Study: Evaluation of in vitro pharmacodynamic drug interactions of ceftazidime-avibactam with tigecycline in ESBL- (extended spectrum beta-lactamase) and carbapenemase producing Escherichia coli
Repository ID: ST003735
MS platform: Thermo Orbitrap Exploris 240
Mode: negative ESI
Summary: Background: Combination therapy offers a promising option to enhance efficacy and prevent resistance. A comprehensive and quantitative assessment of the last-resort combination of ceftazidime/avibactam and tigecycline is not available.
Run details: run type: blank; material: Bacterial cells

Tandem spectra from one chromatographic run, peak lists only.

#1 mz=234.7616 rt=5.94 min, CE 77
59.014(7)
132.868(18)
134.866(100)
136.863(49)
234.761(7)

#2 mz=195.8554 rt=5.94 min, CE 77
45.994(3)
61.988(100)
195.855(4)

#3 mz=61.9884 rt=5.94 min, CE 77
45.994(8)
61.988(100)

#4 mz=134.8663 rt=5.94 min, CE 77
134.866(100)
134.908(1)

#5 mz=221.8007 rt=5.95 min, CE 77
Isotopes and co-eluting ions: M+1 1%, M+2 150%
123.902(100)
123.926(1)
132.868(1)
221.801(18)

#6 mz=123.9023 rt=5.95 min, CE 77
40.983(2)
41.015(3)
94.030(2)
109.137(3)
123.902(100)

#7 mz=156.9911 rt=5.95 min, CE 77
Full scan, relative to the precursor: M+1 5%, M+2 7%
59.014(100)
59.707(6)
112.923(68)
116.252(6)
141.812(6)

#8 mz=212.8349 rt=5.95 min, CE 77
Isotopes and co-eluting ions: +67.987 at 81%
50.342(6)
69.792(5)
104.858(6)
114.936(100)
123.902(31)
159.604(6)

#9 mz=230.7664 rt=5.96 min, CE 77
132.868(100)
230.767(6)

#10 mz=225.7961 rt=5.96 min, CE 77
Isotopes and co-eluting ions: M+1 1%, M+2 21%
61.988(3)
123.902(26)
125.900(100)
127.898(26)
134.866(1)
136.864(1)
225.796(18)

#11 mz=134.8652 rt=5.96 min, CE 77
134.866(100)
134.893(1)
134.908(1)

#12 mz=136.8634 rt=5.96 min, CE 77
56.424(1)
59.014(2)
92.977(1)
136.863(100)

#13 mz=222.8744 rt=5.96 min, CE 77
61.988(100)
123.902(13)
124.906(6)
125.900(10)
222.874(2)

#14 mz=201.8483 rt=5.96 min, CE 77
61.147(2)
61.988(100)
63.993(2)
67.420(3)
77.574(2)
92.498(2)
97.499(2)
123.902(26)

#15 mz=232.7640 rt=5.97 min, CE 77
59.014(2)
132.868(76)
134.866(100)
232.764(12)

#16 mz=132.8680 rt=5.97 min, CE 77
132.833(1)
132.842(1)
132.868(100)
132.889(1)
132.894(1)
132.909(1)

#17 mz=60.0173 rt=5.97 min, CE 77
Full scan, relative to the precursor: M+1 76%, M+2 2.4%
60.017(100)

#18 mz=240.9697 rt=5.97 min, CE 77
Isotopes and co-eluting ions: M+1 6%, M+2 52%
59.014(100)
59.056(1)
61.988(1)
116.935(2)
138.860(1)

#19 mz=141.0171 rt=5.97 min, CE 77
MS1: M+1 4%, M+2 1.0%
44.075(1)
59.014(100)
72.959(1)
95.288(1)
117.530(1)

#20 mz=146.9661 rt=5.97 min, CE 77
42.120(1)
45.994(6)
61.988(100)
146.966(1)

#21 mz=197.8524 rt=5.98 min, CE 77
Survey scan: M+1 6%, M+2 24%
45.994(4)
61.988(100)
197.852(4)

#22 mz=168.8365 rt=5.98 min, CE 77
59.969(6)
69.010(10)
91.115(8)
168.836(100)

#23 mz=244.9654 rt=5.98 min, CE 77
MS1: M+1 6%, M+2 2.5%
59.014(100)
94.955(2)
123.903(5)
131.983(3)
146.908(5)
148.151(2)

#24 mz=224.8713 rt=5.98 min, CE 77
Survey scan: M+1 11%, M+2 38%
61.988(100)
63.936(2)
75.030(2)
124.906(5)
125.900(9)
126.904(5)

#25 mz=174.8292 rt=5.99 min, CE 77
51.251(17)
59.487(17)
61.277(19)
63.603(15)
64.448(18)
113.819(16)
174.829(100)

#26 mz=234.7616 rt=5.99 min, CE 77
59.014(9)
132.868(19)
134.866(100)
136.863(46)
234.762(6)

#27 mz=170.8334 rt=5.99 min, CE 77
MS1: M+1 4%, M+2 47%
46.022(5)
95.115(5)
170.833(100)

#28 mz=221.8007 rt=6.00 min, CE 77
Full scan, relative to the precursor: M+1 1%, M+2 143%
123.902(100)
132.868(2)
221.801(17)

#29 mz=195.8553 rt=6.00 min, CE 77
45.993(3)
61.988(100)
195.856(2)

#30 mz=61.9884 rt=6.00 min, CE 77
45.994(7)
61.988(100)

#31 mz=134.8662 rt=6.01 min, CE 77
134.838(1)
134.866(100)
134.908(1)

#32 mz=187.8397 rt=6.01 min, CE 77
64.558(8)
83.083(8)
123.902(100)
163.070(7)

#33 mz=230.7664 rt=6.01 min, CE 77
132.868(100)
230.766(7)

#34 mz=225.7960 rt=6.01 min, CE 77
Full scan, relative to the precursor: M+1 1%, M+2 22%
61.988(3)
103.958(1)
123.902(26)
125.900(100)
127.898(26)
225.796(19)

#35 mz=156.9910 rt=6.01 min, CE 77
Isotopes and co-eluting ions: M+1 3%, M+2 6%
59.014(100)
112.923(74)
131.014(7)
152.972(7)

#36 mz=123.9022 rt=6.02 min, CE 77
41.058(2)
42.928(3)
46.002(2)
96.077(3)
123.902(100)

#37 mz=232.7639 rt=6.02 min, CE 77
59.014(1)
132.868(76)
134.866(100)
232.764(13)

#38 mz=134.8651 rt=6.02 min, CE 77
134.839(1)
134.866(100)

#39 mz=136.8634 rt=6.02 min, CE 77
59.014(2)
92.977(2)
136.863(100)

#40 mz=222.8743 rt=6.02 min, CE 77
61.988(100)
85.024(2)
112.036(2)
123.903(10)
124.906(5)
125.900(11)
137.832(2)
140.186(2)

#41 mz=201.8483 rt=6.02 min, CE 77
45.994(6)
61.988(100)
123.902(27)

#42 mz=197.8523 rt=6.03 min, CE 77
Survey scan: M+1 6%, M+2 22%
45.994(3)
61.988(100)
197.852(4)

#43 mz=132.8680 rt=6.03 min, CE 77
132.868(100)
132.895(1)

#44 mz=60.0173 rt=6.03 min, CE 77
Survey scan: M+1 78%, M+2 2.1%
60.017(100)

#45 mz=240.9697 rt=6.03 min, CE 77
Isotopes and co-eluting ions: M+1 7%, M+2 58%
59.014(100)
61.988(1)
138.860(2)

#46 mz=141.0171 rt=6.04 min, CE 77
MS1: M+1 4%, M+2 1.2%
44.225(1)
58.807(1)
58.968(1)
59.014(100)
66.623(1)
67.043(1)
67.488(1)

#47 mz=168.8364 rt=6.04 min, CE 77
49.819(6)
61.975(5)
138.758(5)
161.355(5)
168.837(100)

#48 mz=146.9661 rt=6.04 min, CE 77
44.252(1)
45.994(5)
50.791(1)
61.988(100)
100.689(1)
137.235(1)

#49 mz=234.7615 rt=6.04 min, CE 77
59.014(8)
132.868(18)
134.866(100)
136.863(44)
234.761(8)

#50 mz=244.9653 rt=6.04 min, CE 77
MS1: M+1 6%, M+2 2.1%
59.014(100)
61.989(2)
123.902(5)
146.908(4)

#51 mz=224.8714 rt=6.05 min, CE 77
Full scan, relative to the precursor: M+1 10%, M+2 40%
61.988(100)
75.028(3)
80.872(2)
124.906(5)
125.900(5)
127.898(3)
